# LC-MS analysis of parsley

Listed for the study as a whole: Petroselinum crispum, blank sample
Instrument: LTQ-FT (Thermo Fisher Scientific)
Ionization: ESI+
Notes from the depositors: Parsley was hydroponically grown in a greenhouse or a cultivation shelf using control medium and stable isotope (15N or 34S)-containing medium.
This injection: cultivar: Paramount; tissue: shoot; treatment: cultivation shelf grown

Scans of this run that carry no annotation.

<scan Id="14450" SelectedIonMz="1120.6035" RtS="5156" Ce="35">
<MZ>529.8410 534.5359 546.2412 578.6470 649.1947 710.3087 763.4218 809.7393 814.4961 841.9241 869.8385 917.0854 988.0613 990.6760 1059.7761 1074.5072 1102.1135 1103.0034</MZ>
<height>0.316 0.306 0.374 0.359 0.230 0.620 0.135 0.282 0.368 0.160 0.099 0.704 0.196 0.268 1.000 0.621 0.461 0.588</height>
</scan>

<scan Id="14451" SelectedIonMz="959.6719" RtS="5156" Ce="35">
<MZ>511.7266 579.5987 641.3116 650.5220 667.6651 682.8849 725.5804 743.4217 775.0748 793.5123 811.4655 825.5767 826.9522 831.1432 873.8182 925.7379 941.0673 941.6841</MZ>
<height>0.392 0.351 0.417 0.391 0.669 0.651 0.536 0.356 0.378 0.608 0.357 0.594 0.355 0.343 0.430 0.450 0.758 1.000</height>
</scan>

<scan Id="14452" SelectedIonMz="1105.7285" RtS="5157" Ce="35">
<MZ>369.7725 489.1890 574.2742 590.6710 629.7423 632.9744 757.5380 763.8633 774.1763 795.8925 817.1924 879.7035 917.1687 974.7502 1020.3291 1042.1409 1049.0010 1060.0217</MZ>
<height>0.310 0.157 0.203 0.287 0.463 0.157 0.261 0.454 0.476 0.508 0.245 0.388 0.256 0.548 1.000 0.231 0.649 0.256</height>
</scan>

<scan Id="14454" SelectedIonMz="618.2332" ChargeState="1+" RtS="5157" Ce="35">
<MZ>221.1128 233.1364 348.7589 375.3292 442.3408 451.2079 468.5252 507.4998 519.6033 521.4338 525.4775 555.4930 563.9681 571.4672 573.9710 581.4612 599.4767 600.5502</MZ>
<height>0.163 0.184 0.124 0.234 0.094 0.090 0.085 0.088 0.127 0.101 0.144 0.089 0.100 0.160 0.117 0.134 1.000 0.556</height>
</scan>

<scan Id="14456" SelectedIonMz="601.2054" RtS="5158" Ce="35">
<MZ>221.1532 222.1778 233.1429 301.2146 311.2773 377.1679 389.2933 428.2573 442.3374 450.4680 451.1976 507.5519 508.3985 509.4304 555.1616 564.9610 582.4249 583.4162</MZ>
<height>0.253 0.146 0.141 0.285 0.194 0.179 0.146 0.185 0.167 0.287 0.168 0.364 0.541 0.212 0.233 0.167 1.000 0.705</height>
</scan>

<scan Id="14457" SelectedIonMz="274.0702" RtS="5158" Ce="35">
<MZ>149.1804 157.1422 161.0292 177.0108 183.1882 188.8769 203.2188 217.1176 218.1191 228.1142 231.2609 245.2788 246.2486 253.0850 255.2297 256.1671 259.0960 265.1293</MZ>
<height>0.151 0.142 0.186 0.133 0.271 0.141 0.372 0.174 0.192 0.180 0.197 0.291 0.521 0.129 0.904 1.000 0.154 0.145</height>
</scan>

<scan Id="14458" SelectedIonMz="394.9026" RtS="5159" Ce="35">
<MZ>146.9749 155.1141 201.1285 229.1215 267.1653 278.1580 278.7754 295.1483 301.8189 311.1832 319.2710 348.2729 349.3266 352.9772 358.2402 365.3004 377.3116 385.8708</MZ>
<height>0.093 0.042 0.055 0.040 0.035 0.191 0.090 0.031 0.059 0.062 0.034 1.000 0.306 0.044 0.033 0.041 0.357 0.040</height>
</scan>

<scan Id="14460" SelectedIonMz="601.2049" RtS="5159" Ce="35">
<MZ>221.1651 222.2656 233.1393 300.8915 347.3137 392.6747 449.3558 450.8663 503.4424 508.3064 509.5306 526.9255 554.8243 564.3807 569.2232 582.5447 583.4910 586.6873</MZ>
<height>0.241 0.130 0.162 0.258 0.091 0.171 0.135 0.564 0.093 1.000 0.114 0.126 0.247 0.145 0.097 0.775 0.533 0.092</height>
</scan>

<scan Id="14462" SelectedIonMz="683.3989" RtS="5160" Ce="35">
<MZ>302.1581 302.9718 383.3323 389.4587 413.1934 521.4929 532.1414 550.5755 595.6739 597.2191 605.6526 623.3803 625.4796 639.4030 647.4559 650.7906 664.8314 665.8760</MZ>
<height>0.375 0.450 0.271 0.279 0.268 0.251 0.247 0.319 0.342 0.367 0.282 0.757 0.253 0.568 0.374 0.247 1.000 0.631</height>
</scan>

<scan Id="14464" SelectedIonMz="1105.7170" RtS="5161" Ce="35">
<MZ>342.7154 558.2325 661.7460 708.3575 743.6548 747.0453 843.5732 921.6399 940.7059 943.5060 951.0376 961.4805 974.9504 1058.9036 1061.9546 1076.2610 1087.4216 1088.5032</MZ>
<height>0.201 0.498 0.764 0.433 0.413 0.321 0.541 0.485 0.418 0.814 0.861 0.217 0.523 0.186 0.537 1.000 0.419 0.404</height>
</scan>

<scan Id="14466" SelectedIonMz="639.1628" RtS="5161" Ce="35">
<MZ>313.2414 367.1764 387.0551 389.3294 399.2925 405.8223 407.0063 455.3163 475.3975 487.6710 488.9297 535.5023 579.3957 593.5005 595.4754 611.4681 620.4664 621.4276</MZ>
<height>0.093 0.094 0.091 0.199 0.146 0.149 0.091 0.142 0.116 0.120 0.112 0.109 0.099 0.177 0.099 0.168 0.519 1.000</height>
</scan>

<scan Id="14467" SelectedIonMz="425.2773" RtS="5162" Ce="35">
<MZ>237.1475 277.8083 321.2080 325.2773 353.3998 365.3787 367.3846 377.2980 379.3834 384.0183 389.2989 390.3711 391.1456 403.9355 406.3570 407.4107 408.2852 415.9608</MZ>
<height>0.090 0.098 0.109 0.110 0.132 0.172 0.096 0.086 0.126 0.126 0.199 0.106 0.224 0.093 0.160 1.000 0.146 0.203</height>
</scan>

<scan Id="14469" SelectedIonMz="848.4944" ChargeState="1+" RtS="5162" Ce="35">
<MZ>352.0253 420.7476 491.4507 492.4505 603.1956 628.5815 635.2573 639.2189 683.3746 686.5610 688.3501 698.3048 701.5071 789.4589 790.4871 798.6481 829.4651 830.8392</MZ>
<height>0.326 0.456 0.586 0.470 0.327 0.377 0.352 0.521 0.501 0.423 0.362 0.727 0.564 0.593 0.370 0.512 0.483 1.000</height>
</scan>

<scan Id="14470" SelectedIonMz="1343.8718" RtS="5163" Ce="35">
<MZ>867.5708 1123.6471 1217.6753 1282.5099 1284.2900 1296.9968 1325.9299</MZ>
<height>0.510 0.233 0.883 0.570 0.381 0.390 1.000</height>
</scan>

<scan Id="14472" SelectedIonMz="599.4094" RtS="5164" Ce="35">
<MZ>221.1160 223.1878 237.1625 365.4354 373.2318 385.1434 391.3767 401.3547 427.2736 449.4609 507.5334 525.5322 526.7984 539.3967 563.5729 567.3079 580.7469 581.5255</MZ>
<height>0.404 0.077 0.085 0.112 0.069 0.085 0.161 0.105 0.176 0.197 1.000 0.155 0.086 0.069 0.133 0.080 0.416 0.998</height>
</scan>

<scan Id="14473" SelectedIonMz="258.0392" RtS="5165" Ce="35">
<MZ>131.0237 135.1646 145.1442 159.1371 168.9945 171.9288 173.0648 187.1243 197.1715 201.1361 214.0686 215.2161 216.7733 229.0461 230.0826 239.1911 240.0701 252.9571</MZ>
<height>0.170 0.079 0.163 0.159 0.124 0.082 0.169 0.180 0.220 0.273 0.195 0.357 0.561 0.610 0.126 0.636 1.000 0.075</height>
</scan>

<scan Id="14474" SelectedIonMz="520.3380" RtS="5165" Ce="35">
<MZ>184.0187 271.9529 370.1471 501.3680 502.4394 503.4935</MZ>
<height>0.297 0.038 0.034 0.064 1.000 0.034</height>
</scan>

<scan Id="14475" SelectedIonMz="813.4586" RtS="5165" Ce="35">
<MZ>437.3615 554.9816 567.4009 587.7082 594.5505 595.6169 605.8008 618.9422 627.2140 639.4304 651.4115 664.8511 697.6075 739.6835 765.0915 769.8831 780.4523 795.5867</MZ>
<height>0.273 0.326 0.222 0.538 0.221 0.449 0.266 0.214 0.246 0.379 0.404 0.494 0.434 0.269 0.248 0.426 0.238 1.000</height>
</scan>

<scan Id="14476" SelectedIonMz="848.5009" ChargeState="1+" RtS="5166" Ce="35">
<MZ>489.4857 491.5754 493.3416 568.8770 659.1551 663.6574 689.6655 704.0409 734.7785 770.7659 775.7718 790.5798 802.2227 804.5807 814.0602 829.5814 830.4385 831.4466</MZ>
<height>0.250 0.293 0.554 0.398 0.225 0.191 0.459 0.357 0.175 0.225 0.196 0.284 0.220 0.220 0.311 0.916 1.000 0.379</height>
</scan>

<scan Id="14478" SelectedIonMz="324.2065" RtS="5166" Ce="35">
<MZ>212.0321 268.1732</MZ>
<height>0.035 1.000</height>
</scan>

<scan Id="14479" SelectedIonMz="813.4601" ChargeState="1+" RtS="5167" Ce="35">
<MZ>499.1635 542.6229 559.3056 613.4891 634.4119 650.4588 692.4612 733.5095 739.3268 739.9690 741.6678 744.4227 767.7108 777.6244 779.0488 784.4100 794.5934 795.5471</MZ>
<height>0.187 0.179 0.379 0.437 0.188 0.193 0.220 0.194 0.194 0.247 0.495 0.494 0.279 0.165 0.309 0.185 0.336 1.000</height>
</scan>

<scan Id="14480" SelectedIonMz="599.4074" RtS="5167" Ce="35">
<MZ>206.9133 211.1196 221.1370 233.1475 247.2393 299.2102 377.1534 391.4224 401.1360 419.4908 427.3212 449.2394 489.4323 507.4098 539.5845 563.5023 580.7631 581.5040</MZ>
<height>0.088 0.168 0.416 0.099 0.100 0.136 0.117 0.298 0.119 0.107 0.152 0.251 0.109 1.000 0.130 0.156 0.300 0.708</height>
</scan>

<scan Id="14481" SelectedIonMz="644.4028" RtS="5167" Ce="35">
<MZ>215.1031 307.1191 371.3062 429.4685 447.4869 465.3055 493.1778 493.9057 496.5759 503.4414 591.0093 591.6500 608.5505 609.3951 612.1741 625.5829 626.5172 627.5558</MZ>
<height>0.148 0.113 0.086 0.199 1.000 0.504 0.183 0.455 0.067 0.087 0.093 0.680 0.131 0.133 0.095 0.354 0.281 0.209</height>
</scan>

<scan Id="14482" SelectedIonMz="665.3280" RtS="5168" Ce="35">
<MZ>377.4116 415.1920 481.1454 497.7563 514.7584 551.2999 552.3196 553.3431 565.3134 605.4815 607.5518 608.4928 609.6315 619.2891 621.4597 629.5120 646.7369 647.5818</MZ>
<height>0.059 0.078 0.048 0.052 0.139 0.144 0.262 0.063 0.045 0.098 0.167 1.000 0.125 0.078 0.054 0.064 0.218 0.229</height>
</scan>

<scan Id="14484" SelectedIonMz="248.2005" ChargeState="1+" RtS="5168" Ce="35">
<MZ>104.9681 122.0070</MZ>
<height>0.487 1.000</height>
</scan>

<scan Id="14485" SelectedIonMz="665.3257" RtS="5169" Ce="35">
<MZ>379.3290 389.4308 395.0397 397.1375 490.3411 495.7263 496.7670 531.5629 551.2707 552.4731 607.8586 608.5081 609.4694 619.4117 620.6332 631.3132 646.4577 647.5673</MZ>
<height>0.049 0.043 0.058 0.041 0.086 0.054 0.048 0.050 0.103 0.375 0.179 1.000 0.090 0.066 0.048 0.045 0.151 0.294</height>
</scan>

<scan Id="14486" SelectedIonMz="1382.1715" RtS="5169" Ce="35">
<MZ>573.2935 745.4323 833.5488 1009.7823 1223.3503 1295.2771 1323.5261 1345.5527 1346.1887</MZ>
<height>0.305 0.297 0.600 0.780 1.000 0.257 0.931 0.514 0.111</height>
</scan>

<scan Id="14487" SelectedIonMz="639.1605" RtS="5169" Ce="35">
<MZ>371.3300 387.2473 388.7587 406.9315 429.8793 449.3116 459.2608 489.0654 551.4178 593.5895 595.4310 601.3432 603.4594 607.3104 611.1450 617.0682 620.3900 621.4667</MZ>
<height>0.097 0.105 0.110 0.112 0.094 0.089 0.100 0.161 0.089 0.097 0.181 0.103 0.089 0.099 0.205 0.115 0.638 1.000</height>
</scan>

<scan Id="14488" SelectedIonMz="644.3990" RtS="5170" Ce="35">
<MZ>213.0703 215.0289 307.3667 429.3679 447.3556 465.3600 470.9188 492.7643 494.2548 525.5007 573.5046 591.4861 598.1308 608.0964 609.2106 617.5704 625.8507 626.7974</MZ>
<height>0.081 0.144 0.129 0.154 1.000 0.284 0.146 0.153 0.305 0.081 0.108 0.685 0.192 0.153 0.164 0.112 0.590 0.337</height>
</scan>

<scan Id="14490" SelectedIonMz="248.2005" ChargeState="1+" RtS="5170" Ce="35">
<MZ>104.9922 122.0158</MZ>
<height>0.449 1.000</height>
</scan>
